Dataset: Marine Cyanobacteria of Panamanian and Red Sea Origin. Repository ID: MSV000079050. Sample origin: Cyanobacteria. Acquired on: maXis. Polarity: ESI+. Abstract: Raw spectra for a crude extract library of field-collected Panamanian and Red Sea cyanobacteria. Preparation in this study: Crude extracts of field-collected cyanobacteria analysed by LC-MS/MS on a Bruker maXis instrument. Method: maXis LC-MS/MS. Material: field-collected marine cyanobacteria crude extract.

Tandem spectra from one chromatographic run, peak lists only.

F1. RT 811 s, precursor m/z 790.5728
119.087/55
199.160/58
297.103/49
317.196/50
348.176/60
351.235/52
465.242/47
520.327/52
535.266/55
536.283/45
549.404/42
576.401/80
597.339/57
678.453/86
679.436/38
786.564/42
787.397/59
787.541/55
787.595/85
788.557/74
788.599/63
790.580/999

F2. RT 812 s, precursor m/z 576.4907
100.115/46
140.028/52
278.288/37
289.139/38
452.356/31
503.248/46
558.519/28
573.396/62
574.409/46
574.486/130
574.528/65
576.496/999

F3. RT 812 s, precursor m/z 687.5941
343.231/14
392.349/15
465.243/17
471.888/19
577.374/28
577.442/21
578.380/21
579.391/14
683.545/26
684.568/19
685.372/15
685.430/23
685.544/85
687.599/999

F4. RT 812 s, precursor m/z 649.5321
215.090/53
459.293/33
646.518/52
647.431/84
649.539/999

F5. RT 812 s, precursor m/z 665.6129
100.110/77
101.116/53
109.100/57
145.131/63
211.057/86
300.282/37
311.299/54
365.342/37
366.336/999
367.339/301
368.344/38
425.244/51
427.390/70
541.840/58
654.363/55
662.407/48
662.451/68
662.520/45
663.420/108
663.489/63
663.535/44
665.619/246

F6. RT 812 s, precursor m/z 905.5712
358.075/53
537.228/138
538.225/78
539.247/45
555.238/122
556.238/84
567.259/346
568.258/166
569.258/44
587.265/77
613.242/78
626.277/258
627.281/716
628.283/252
629.300/52
631.257/121
632.261/61
901.552/63
902.662/73
903.613/277
903.677/83
905.577/999

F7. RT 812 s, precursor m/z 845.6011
190.099/56
207.104/53
247.247/48
279.091/59
297.100/80
503.244/104
504.252/57
533.249/48
551.262/52
561.332/65
565.244/79
566.240/77
733.475/96
734.498/52
785.596/162
786.593/83
825.538/52
826.511/59
842.637/94
843.540/211
843.644/99
845.611/999

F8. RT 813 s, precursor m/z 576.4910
140.030/31
176.105/22
179.090/22
279.296/20
535.255/30
562.580/16
572.832/17
573.391/31
573.438/27
574.421/23
574.470/15
574.523/19
576.496/999

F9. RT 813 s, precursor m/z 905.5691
279.189/44
537.232/143
555.242/57
567.261/416
568.268/82
569.261/92
581.215/60
587.260/50
591.250/54
610.277/51
626.275/223
627.280/699
628.283/363
629.287/82
631.258/64
632.264/67
885.532/50
901.653/48
902.564/82
902.663/72
903.604/100
905.580/999

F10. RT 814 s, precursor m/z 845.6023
161.096/85
207.104/80
235.099/87
251.090/80
279.094/144
297.096/62
298.101/64
503.243/61
504.242/95
536.272/59
551.267/71
561.341/89
566.253/103
621.365/79
673.468/86
733.486/73
785.592/136
826.257/58
842.644/202
843.535/190
843.625/165
845.611/999

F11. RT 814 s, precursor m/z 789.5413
122.097/67
200.161/48
235.096/64
279.088/86
280.081/58
506.290/52
535.264/60
548.403/53
562.331/63
565.290/71
566.302/77
617.403/49
674.457/128
677.424/121
678.446/53
679.461/53
729.545/112
785.562/49
786.047/54
786.587/208
787.591/237
789.549/999

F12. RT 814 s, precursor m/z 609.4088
284.258/107
605.455/55
606.427/82
607.304/53
607.429/168
607.484/59
607.526/83
609.417/999

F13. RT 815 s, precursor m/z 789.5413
207.103/28
235.099/38
236.098/29
279.086/107
280.091/46
354.164/26
505.277/81
548.396/38
565.302/44
617.408/39
618.403/32
674.465/48
677.426/154
678.435/66
679.446/54
729.530/79
729.604/30
730.532/45
731.543/39
786.586/205
787.592/113
789.550/999

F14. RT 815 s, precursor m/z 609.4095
95.051/47
135.076/41
144.083/43
194.881/41
236.248/41
285.260/30
293.082/41
301.225/28
331.176/30
369.209/50
441.221/56
592.609/54
606.440/34
607.422/48
607.514/46
607.601/32
609.414/999

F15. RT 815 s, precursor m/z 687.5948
203.147/41
221.042/54
240.072/55
253.104/49
297.292/54
321.161/111
392.361/77
401.292/52
425.253/43
465.247/135
466.248/63
577.371/522
577.498/41
578.374/111
579.380/69
580.395/55
669.561/43
684.538/66
685.360/68
685.433/95
685.561/167
687.603/999

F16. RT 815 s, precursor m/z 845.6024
279.090/145
280.086/55
297.095/149
298.100/47
305.161/45
477.260/44
503.249/65
504.237/47
535.261/46
565.247/45
566.246/69
567.301/49
673.460/46
733.481/131
734.495/108
784.593/72
785.601/79
786.592/72
842.656/93
843.540/102
843.632/160
845.610/999

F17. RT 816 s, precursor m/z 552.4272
109.099/135
119.086/131
133.103/106
135.117/158
143.085/162
145.102/195
156.097/106
159.118/197
161.133/160
171.115/219
173.133/142
183.116/127
185.133/219
187.148/125
195.121/163
197.130/141
210.139/112
236.156/130
460.370/740
461.374/323
550.627/410
552.432/999

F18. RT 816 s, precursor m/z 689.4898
149.094/45
239.047/40
366.336/84
369.263/39
385.284/46
392.350/63
465.242/167
466.254/77
467.260/46
577.370/265
577.442/39
578.372/144
579.386/82
580.392/55
660.564/38
685.532/36
685.556/53
686.451/34
686.541/46
687.513/91
687.604/320
689.496/999

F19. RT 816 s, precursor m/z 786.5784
207.100/250
217.081/136
235.095/302
251.090/146
261.078/159
279.087/946
280.089/217
297.098/415
353.161/198
505.274/155
565.295/122
617.406/475
618.400/190
674.458/221
675.462/225
677.422/621
678.430/135
729.528/547
730.526/187
783.504/215
784.566/262
786.583/999

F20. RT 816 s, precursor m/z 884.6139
459.211/28
484.219/33
503.237/57
531.238/370
532.241/91
533.249/31
548.243/98
549.249/190
550.256/92
559.232/217
560.237/118
590.255/56
591.261/999
592.264/375
593.266/89
608.266/153
609.271/543
610.276/193
611.273/42
869.558/77
870.561/50
884.623/258

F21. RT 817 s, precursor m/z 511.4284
445.295/60
492.513/51
508.478/87
509.256/111
511.432/999

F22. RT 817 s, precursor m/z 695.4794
357.229/32
366.335/95
367.335/43
391.239/77
392.246/36
392.351/40
393.356/82
425.811/49
467.279/140
580.388/57
581.394/37
675.619/34
677.589/58
691.512/107
692.516/241
693.462/92
693.518/107
695.485/999

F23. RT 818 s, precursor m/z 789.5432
189.092/27
207.101/40
217.087/20
233.080/23
235.095/48
251.090/25
261.076/24
279.087/230
280.092/22
297.097/56
298.100/30
505.279/26
617.401/78
618.404/38
677.423/75
678.425/33
729.529/124
730.531/60
731.540/27
786.585/94
787.590/54
789.549/999

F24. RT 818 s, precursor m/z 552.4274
105.073/143
119.085/166
131.083/113
133.101/118
145.101/124
147.115/106
155.081/122
159.117/106
161.131/117
171.116/153
173.129/109
175.147/127
183.123/148
207.111/153
209.131/238
211.143/114
225.163/126
235.149/127
460.368/645
461.372/278
550.626/178
552.430/999

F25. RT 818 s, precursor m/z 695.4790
163.035/31
277.195/43
311.298/39
366.339/66
367.335/42
391.239/80
393.358/34
421.284/40
467.271/70
468.248/28
468.281/31
469.288/35
579.379/33
580.391/99
653.482/37
679.506/30
691.516/177
691.640/28
692.520/546
693.391/27
693.527/106
695.487/999

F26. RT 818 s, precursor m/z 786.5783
207.101/176
217.084/165
233.080/116
235.098/242
251.091/181
261.075/145
279.087/999
280.089/231
297.097/459
298.100/104
353.160/213
505.274/195
562.335/97
617.403/574
618.412/129
674.460/127
677.423/296
678.425/108
729.527/575
730.532/311
784.570/134
786.585/852

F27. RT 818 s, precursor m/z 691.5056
107.086/29
146.117/41
312.174/28
366.341/58
367.339/42
382.330/39
392.366/31
465.249/84
466.239/34
467.265/129
468.263/30
521.309/28
577.369/88
578.372/68
578.436/36
579.383/187
580.385/126
688.535/67
688.613/35
689.496/452
689.628/36
691.513/999

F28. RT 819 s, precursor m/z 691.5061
353.115/18
403.325/21
421.259/26
447.231/18
449.249/25
466.251/32
467.260/91
468.269/28
577.375/20
578.378/34
579.388/136
580.386/74
581.386/28
627.516/20
687.515/16
687.605/17
688.507/16
688.584/18
688.668/20
689.404/26
689.498/249
691.509/999

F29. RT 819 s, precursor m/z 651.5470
157.095/84
184.171/76
310.178/55
311.296/95
634.590/72
648.421/81
649.380/54
649.444/104
649.524/87
651.552/999

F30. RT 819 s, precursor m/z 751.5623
203.844/62
215.109/63
247.240/88
322.122/62
380.380/60
469.307/47
469.372/62
478.402/60
709.377/157
710.381/64
711.381/102
712.369/119
747.440/46
747.497/41
747.579/68
748.530/62
748.591/153
749.500/102
749.569/287
751.566/999
